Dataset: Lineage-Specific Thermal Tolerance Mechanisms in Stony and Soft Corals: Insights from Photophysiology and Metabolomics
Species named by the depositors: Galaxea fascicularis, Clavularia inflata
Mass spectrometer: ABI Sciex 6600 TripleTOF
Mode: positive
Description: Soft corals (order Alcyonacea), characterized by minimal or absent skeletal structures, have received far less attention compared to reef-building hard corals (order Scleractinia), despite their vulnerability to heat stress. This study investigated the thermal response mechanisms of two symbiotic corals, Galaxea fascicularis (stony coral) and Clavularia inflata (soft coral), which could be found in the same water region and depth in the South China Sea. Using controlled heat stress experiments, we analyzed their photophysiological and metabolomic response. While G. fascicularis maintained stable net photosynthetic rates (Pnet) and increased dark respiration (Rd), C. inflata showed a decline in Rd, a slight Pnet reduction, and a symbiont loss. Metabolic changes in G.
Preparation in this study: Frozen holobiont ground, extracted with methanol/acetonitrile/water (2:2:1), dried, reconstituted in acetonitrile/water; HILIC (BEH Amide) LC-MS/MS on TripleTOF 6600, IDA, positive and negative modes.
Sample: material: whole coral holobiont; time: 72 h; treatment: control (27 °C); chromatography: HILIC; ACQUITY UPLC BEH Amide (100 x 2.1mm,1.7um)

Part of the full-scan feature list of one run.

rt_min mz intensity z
0.64 233.056 3.6e7 -
0.64 305.077 3.5e7 1
0.64 458.213 3.4e7 -
0.64 517.202 3.2e7 -
0.64 512.415 2.7e7 -
0.64 396.176 2.3e7 -
0.64 439.111 2.3e7 -
0.64 295.092 2.1e7 -
0.66 377.305 3.4e8 -
0.66 349.274 2.8e8 1
0.66 441.336 1.9e8 1
0.66 165.091 1.8e8 1
0.66 442.182 1.2e8 1
0.66 378.191 9.6e7 1
0.66 369.129 7.2e7 1
0.66 414.187 6.6e7 1
0.66 400.172 6.0e7 1
0.66 428.166 5.0e7 -
0.66 339.155 4.9e7 1
0.66 459.347 4.9e7 -
0.66 457.331 4.8e7 1
0.66 289.139 4.6e7 -
0.66 353.134 4.4e7 1
0.66 444.198 4.0e7 -
0.66 168.065 3.7e7 -
0.66 267.097 3.7e7 1
0.66 312.119 3.4e7 -
0.66 271.129 3.3e7 -
0.66 367.284 3.2e7 1
0.66 346.274 3.1e7 -
0.66 331.227 2.9e7 -
0.66 439.321 2.5e7 1
0.66 140.034 2.4e7 -
0.66 382.161 2.3e7 -
0.66 381.300 2.2e7 -
0.66 395.316 2.1e7 -
0.66 347.258 1.9e7 -
0.66 155.010 1.9e7 -
0.66 302.135 1.8e7 -
0.66 217.123 1.8e7 -
